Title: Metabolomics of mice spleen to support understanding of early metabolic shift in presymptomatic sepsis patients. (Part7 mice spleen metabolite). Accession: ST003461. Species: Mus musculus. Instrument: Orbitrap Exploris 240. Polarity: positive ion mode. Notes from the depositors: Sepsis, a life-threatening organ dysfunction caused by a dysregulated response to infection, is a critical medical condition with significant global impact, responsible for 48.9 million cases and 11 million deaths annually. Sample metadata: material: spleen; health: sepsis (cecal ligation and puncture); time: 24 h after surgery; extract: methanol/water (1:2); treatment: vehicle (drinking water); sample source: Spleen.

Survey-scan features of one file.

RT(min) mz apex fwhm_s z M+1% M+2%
4.31 219.098 1.9e6 3 1 9 -
4.31 215.103 7.2e5 3 - - -
4.31 254.111 3.7e5 3 - - -
4.31 342.177 3.7e5 3 - - -
4.31 201.087 3.6e5 3 - - -
4.31 353.221 3.0e5 2 3 40 -
4.32 400.579 1.1e6 3 3 61 -
4.32 441.626 7.8e5 3 3 55 -
4.32 259.171 4.4e5 2 - - -
4.33 395.907 6.2e5 2 - - -
4.33 409.677 4.9e5 3 2 30 -
4.33 285.156 3.4e5 2 - - -
4.33 463.233 3.3e5 4 - - -
4.33 193.064 3.1e5 3 - - -
4.34 631.410 5.2e5 3 3 102 -
4.34 641.414 5.0e5 3 3 79 -
4.34 315.203 4.2e5 7 1 15 -
4.34 481.563 3.0e5 3 - - -
4.35 118.086 9.4e5 57 - - -
4.35 310.151 8.8e5 3 2 30 -
4.35 189.073 4.6e5 6 - - -
4.35 167.091 4.3e5 4 - - -
4.35 474.060 3.6e5 3 - - -
4.35 473.810 3.4e5 3 - - -
4.35 498.322 3.2e5 3 - - -
4.36 345.250 1.1e6 3 1 19 -
4.36 417.209 8.6e5 2 - - -
4.36 319.140 6.7e5 3 - - -
4.37 397.256 1.5e6 3 1 18 -
4.37 199.131 8.8e5 3 - - -
4.37 190.618 6.6e5 3 - - -
4.37 416.571 4.9e5 2 3 75 -
4.37 146.118 3.7e5 10 - - -
4.37 251.166 3.4e5 3 2 18 -
4.39 250.079 8.4e5 3 1 10 -
4.39 288.167 7.2e5 3 - - -
4.39 152.107 5.3e5 6 1 11 -
4.39 262.128 3.7e5 3 - - -
4.40 246.145 1.8e6 4 1 12 -
4.40 317.218 1.5e6 3 1 13 -
4.40 226.082 1.4e6 3 1 11 -
4.40 247.075 1.1e6 3 1 12 -
4.40 491.192 9.2e5 3 - - -
4.40 477.170 9.0e5 3 - - -
4.40 274.187 4.9e5 2 - - -
4.40 473.235 4.8e5 3 - - -
4.40 483.231 4.7e5 3 - - -
4.40 440.214 3.5e5 3 - - -
4.40 246.091 3.2e5 3 - - -
4.41 347.229 2.1e6 3 1 16 -
4.41 329.722 1.6e6 3 2 32 -
4.41 269.113 1.5e6 3 - - -
4.41 403.230 1.1e6 3 - - -
4.41 447.235 8.3e5 2 - - -
4.41 201.123 7.9e5 3 - - -
4.41 444.208 7.2e5 3 1 20 -
4.41 286.083 5.8e5 3 - - -
4.41 229.118 5.5e5 4 - - -
4.41 119.049 5.3e5 3 - - -
4.41 241.116 3.5e5 3 - - -
4.42 584.294 2.5e6 2 1 33 -
4.42 123.044 1.3e6 3 1 6 -
4.42 147.044 9.8e5 3 - - -
4.42 252.150 7.5e5 2 - - -
4.42 507.991 6.5e5 3 3 78 -
4.42 282.006 6.4e5 4 - - -
4.42 204.063 3.5e5 3 1 20 -
4.42 503.295 2.9e5 3 - - -
4.43 272.124 1.2e6 3 - - -
4.43 134.081 1.1e6 3 - - -
4.43 331.234 1.0e6 3 - - -
4.43 271.140 7.9e5 3 - - -
4.43 439.194 5.9e5 3 1 22 -
4.43 388.256 5.9e5 3 - - -
4.43 769.863 4.3e5 3 - - -
4.43 116.071 4.2e5 15 - - -
4.44 187.108 2.6e6 3 1 9 -
4.44 393.916 1.9e6 2 3 55 -
4.44 117.959 1.3e6 50 - - -
4.44 315.194 9.8e5 3 - - -
4.44 587.123 7.1e5 2 - - -
4.44 361.245 7.0e5 3 - - -
4.44 227.103 5.8e5 17 1 12 -
4.44 641.887 5.4e5 3 - - -
4.44 641.720 5.3e5 3 3 60 -
4.44 586.872 4.2e5 3 2 112 -
4.44 144.066 4.2e5 6 - - -
4.44 279.677 4.1e5 2 - - -
4.44 361.172 4.0e5 3 - - -
4.44 770.063 3.9e5 4 - - -
4.45 258.181 1.8e6 3 1 12 -
4.45 233.113 1.7e6 3 1 9 -
4.45 491.905 1.1e6 3 3 61 -
4.45 158.154 8.3e5 3 - - -
4.45 737.354 7.6e5 3 2 83 -
4.45 310.522 5.2e5 3 - - -
4.45 491.570 4.2e5 3 - - -
4.45 346.181 4.1e5 3 - - -
4.45 465.280 3.6e5 3 - - -
4.45 159.076 3.5e5 3 - - -
4.46 104.053 2.5e6 3 1 5 5
4.46 345.224 2.0e6 3 1 14 -
4.46 219.098 1.6e6 3 - - -
4.46 655.331 8.5e5 2 - - -
4.46 618.880 7.0e5 3 1 25 -
4.46 412.923 6.1e5 2 - - -
4.47 276.119 9.7e5 4 - - -
4.47 258.108 4.0e5 3 - - -
4.47 331.209 3.9e5 3 - - -
4.48 204.087 2.0e6 3 - - -
4.48 236.113 1.6e6 3 - - -
4.48 389.239 9.9e5 3 1 17 -
4.48 186.076 7.4e5 3 - - -
4.48 222.656 6.0e5 3 - - -
4.48 258.095 5.3e5 3 - - -
4.48 344.147 4.2e5 3 - - -
4.50 260.197 1.4e6 3 1 12 -
4.50 404.250 1.1e6 3 - - -
4.50 186.124 6.1e5 2 - - -
4.50 371.240 5.0e5 3 - - -
4.50 337.713 4.9e5 3 - - -
4.50 152.057 4.2e5 3 - - -
4.50 457.277 3.5e5 3 - - -
4.51 213.123 3.2e6 19 1 11 -
4.51 613.159 2.1e6 3 1 27 -
4.51 356.193 2.1e6 3 - - -
4.51 389.215 4.8e5 3 - - -
4.51 374.240 4.0e5 3 - - -
4.51 667.079 3.7e5 4 - - -
4.51 308.080 3.6e5 2 - - -
4.51 336.711 3.0e5 3 - - -
4.52 249.108 1.6e6 2 - - -
4.52 331.234 1.4e6 3 - - -
4.52 444.921 8.8e5 3 3 73 -
4.52 289.150 8.1e5 3 - - -
4.52 354.213 7.7e5 2 - - -
4.52 274.187 5.5e5 3 - - -
4.53 478.604 3.1e6 3 3 71 -
4.53 282.120 2.5e6 3 - - -
4.53 717.402 1.1e6 3 2 72 -
4.53 388.292 8.1e5 3 - - -
4.53 261.144 6.8e5 2 - - -
4.53 249.655 3.4e5 3 - - -
4.54 458.236 2.7e6 3 1 19 -
4.54 213.134 1.3e6 3 2 20 -
4.54 375.224 8.4e5 3 - - -
4.54 389.240 8.2e5 3 - - -
4.54 246.145 4.4e5 3 - - -
4.54 425.262 3.0e5 3 - - -
4.54 171.113 2.9e5 3 - - -
4.56 244.129 8.2e5 2 - - -
4.56 245.113 7.3e5 4 - - -
4.56 319.161 6.8e5 3 - - -
4.56 317.218 4.7e5 3 - - -
4.56 252.965 3.6e5 3 - - -
4.56 361.245 3.2e5 3 - - -
4.57 208.653 2.0e6 3 2 20 -
4.57 416.298 1.2e6 3 - - -
4.57 290.171 1.0e6 3 - - -
4.57 702.397 8.1e5 3 2 85 -
4.57 200.139 7.5e5 3 - - -
4.57 684.710 3.3e5 3 - - -
4.57 173.092 3.0e5 6 - - -
4.59 290.135 1.6e6 3 - - -
4.59 143.082 1.2e6 3 - - -
4.59 407.686 8.0e5 3 - - -
4.59 334.701 4.9e5 3 - - -
4.59 307.169 4.9e5 3 - - -
4.59 147.076 4.1e5 3 - - -
4.59 506.942 3.4e5 3 - - -
4.60 346.172 2.9e6 3 - - -
4.60 408.189 2.9e6 3 2 45 -
4.60 310.140 2.7e6 3 1 14 -
4.60 229.118 2.4e6 3 1 11 -
4.60 297.108 2.0e6 3 - - -
4.60 761.453 1.6e6 3 1 39 -
4.60 197.090 1.1e6 3 - - -
4.60 368.154 9.9e5 2 - - -
4.60 249.108 9.5e5 3 - - -
4.60 272.124 7.7e5 3 - - -
4.60 277.182 5.9e5 3 - - -
4.60 347.229 5.6e5 3 - - -
4.60 282.142 5.2e5 3 - - -
4.60 115.087 4.8e5 3 - - -
4.60 392.221 4.8e5 3 2 40 -
4.60 544.284 4.8e5 3 - - -
4.60 407.250 4.0e5 3 - - -
4.61 283.129 2.8e6 3 1 13 -
4.61 86.096 2.5e6 3 1 6 -
4.61 388.255 1.0e6 3 1 21 -
4.61 255.132 8.3e5 3 - - -
4.61 461.272 7.7e5 2 - - -
4.61 374.240 7.2e5 3 - - -
4.61 468.220 6.6e5 3 - - -
4.61 215.139 6.0e5 3 - - -
4.61 284.122 4.5e5 3 - - -
4.61 345.002 3.1e5 3 - - -
4.62 340.198 2.2e6 3 - - -
4.62 245.077 2.0e6 3 - - -
4.62 112.051 1.0e6 3 - - -
